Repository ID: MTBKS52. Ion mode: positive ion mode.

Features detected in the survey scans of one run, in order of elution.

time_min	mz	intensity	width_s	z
1.11	230.997	1.9e1	9	-
1.12	322.977	2.7e1	4	-
1.12	205.956	2.4e1	13	-
1.12	394.998	1.5e1	3	-
1.12	111.016	5.1e0	5	-
1.13	134.050	8.5e0	4	-
1.14	229.979	1.8e1	5	-
1.14	334.974	1.7e1	5	-
1.14	397.041	1.1e1	3	-
1.15	227.017	1.4e1	6	-
1.15	101.025	4.4e0	4	-
1.16	391.958	1.0e1	6	-
1.16	152.056	7.1e0	7	-
1.18	325.045	3.2e1	4	-
1.18	114.972	9.8e0	9	-
1.18	613.164	7.4e0	4	-
1.18	229.156	5.1e0	7	-
1.18	363.002	3.3e1	4	-
1.18	113.027	1.4e1	7	-
1.19	322.085	8.1e0	7	-
1.20	127.039	5.1e0	4	-
1.21	113.966	2.2e1	6	-
1.21	143.035	1.2e1	7	-
1.21	145.950	5.3e0	5	-
1.21	105.114	5.1e0	5	-
1.22	148.064	1.9e1	6	-
1.22	143.960	9.1e0	6	-
1.23	128.956	2.8e1	6	-
1.25	133.057	1.2e1	6	-
1.25	383.082	1.0e1	4	-
1.25	126.977	7.1e0	4	-
1.25	515.150	3.0e0	5	-
1.26	277.110	3.4e1	5	-
1.26	396.045	1.4e1	7	-
1.26	129.018	8.8e0	5	-
1.26	112.957	5.0e0	10	-
1.27	131.926	3.0e0	5	-
1.28	169.996	1.7e1	4	-
1.29	152.058	4.2e1	4	-
1.29	460.204	1.1e1	4	-
